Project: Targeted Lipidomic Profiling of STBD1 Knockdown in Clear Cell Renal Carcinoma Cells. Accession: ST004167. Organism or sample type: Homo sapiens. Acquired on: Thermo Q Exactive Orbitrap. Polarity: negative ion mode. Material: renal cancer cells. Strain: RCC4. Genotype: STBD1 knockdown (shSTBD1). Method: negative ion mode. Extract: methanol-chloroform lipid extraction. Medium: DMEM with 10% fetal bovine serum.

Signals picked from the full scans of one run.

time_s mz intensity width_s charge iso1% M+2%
637 249.1379 2.5e4 16 - - -
637 1514.1524 2.5e4 14 1 91 100
637 230.9556 2.4e4 61 - - -
637 840.5732 1.9e4 11 - - -
637 228.1603 1.8e4 23 - - -
637 943.6291 1.7e4 10 - - -
639 962.5649 9.8e4 15 1 64 -
639 832.6905 9.4e4 11 1 52 -
639 832.5252 9.0e4 11 - - -
639 239.9028 7.6e4 21 - - -
639 832.6738 7.2e4 8 - - -
639 862.5581 6.1e4 8 - - -
639 984.5618 4.8e4 16 - - -
639 923.6484 4.7e4 15 1 50 -
639 1014.5731 3.9e4 16 1 60 -
639 802.5973 3.6e4 6 - - -
639 227.1286 3.3e4 168 - - -
639 832.5021 3.2e4 11 - - -
639 231.8709 3.0e4 76 - - -
639 285.9087 3.0e4 21 - - -
639 239.1286 2.9e4 18 - - -
639 1610.1845 2.6e4 8 - - -
639 952.5632 2.6e4 11 - - -
639 799.6066 2.3e4 24 - - -
639 233.1544 2.2e4 60 - - -
639 255.1964 2.0e4 45 - - -
639 362.1668 2.0e4 19 - - -
639 471.3330 1.8e4 60 - - -
639 214.1445 1.6e4 21 - - -
639 1056.5684 1.6e4 10 - - -
640 1620.2146 1.5e5 10 1 110 55
640 849.5976 1.3e5 15 1 64 27
640 1688.2026 8.4e4 10 1 94 57
640 836.5415 8.2e4 10 1 68 -
640 848.5963 7.3e4 15 - - -
640 738.5452 6.9e4 8 1 38 -
640 229.8739 6.1e4 64 - - -
640 1646.2309 5.9e4 8 1 90 83
640 248.9864 3.8e4 32 - - -
640 1052.5481 3.5e4 15 - - -
640 208.2806 3.3e4 10 - - -
640 904.5300 3.1e4 7 - - -
640 248.8102 3.0e4 16 - - -
640 225.9599 2.7e4 11 - - -
640 1082.5598 2.1e4 15 1 89 -
640 227.1649 1.7e4 56 - - -
642 994.5983 1.3e5 15 1 66 -
642 829.6455 1.2e5 11 1 63 21
642 773.5897 9.6e4 13 - - -
642 1030.5516 7.9e4 15 1 45 21
642 916.5779 6.8e4 15 - - -
642 946.5864 5.6e4 13 1 65 -
642 239.9491 5.5e4 61 - - -
642 884.5681 5.2e4 14 1 65 -
642 1098.5390 4.9e4 15 1 63 -
642 1091.5214 4.2e4 13 - - -
642 1714.2223 4.1e4 7 1 87 -
642 1756.1886 3.9e4 10 1 133 -
642 289.8857 3.4e4 16 - - -
642 1240.5316 3.3e4 10 - - -
642 250.9812 2.8e4 52 - - -
642 1159.5102 2.6e4 13 1 82 -
642 1679.1786 2.5e4 7 - - -
642 205.9879 2.1e4 24 - - -
642 241.9462 2.0e4 23 - - -
642 317.8803 1.3e4 13 - - -
644 958.5536 1.4e5 16 1 52 39
644 1104.5570 1.1e5 18 1 67 29
644 1026.5413 7.8e4 19 1 53 62
644 917.5832 7.1e4 16 1 53 -
644 1172.5456 6.2e4 16 1 55 -
644 1062.5867 6.0e4 15 - - -
644 985.5715 4.7e4 13 1 65 -
644 1053.5578 4.0e4 13 1 41 -
644 210.9492 3.7e4 34 - - -
644 1130.5722 3.3e4 11 - - -
644 335.8912 3.2e4 23 - - -
644 1162.5147 3.1e4 16 - - -
644 1121.5436 2.6e4 10 - - -
644 1234.5142 2.5e4 7 - - -
644 897.6334 2.4e4 23 - - -
644 1042.5213 2.3e4 29 - - -
644 988.5788 2.3e4 11 - - -
644 377.2731 2.2e4 42 - - -
644 1465.9683 1.8e4 18 - - -
644 229.1080 1.6e4 16 - - -
645 678.5291 1.2e5 8 1 44 -
645 564.5362 9.2e4 7 - - -
645 256.9551 8.2e4 133 - - -
645 866.6535 7.4e4 8 - - -
645 888.5743 7.0e4 8 1 69 -
645 649.5521 6.3e4 7 - - -
645 1166.5263 4.7e4 8 1 50 -
645 1094.5285 4.6e4 15 1 56 44
645 870.5628 3.6e4 8 - - -
645 225.8970 3.5e4 120 - - -
645 255.1602 2.5e4 78 - - -
645 931.6289 2.2e4 10 - - -
647 724.5197 1.1e5 7 1 58 -
647 646.4610 8.4e4 7 1 58 -
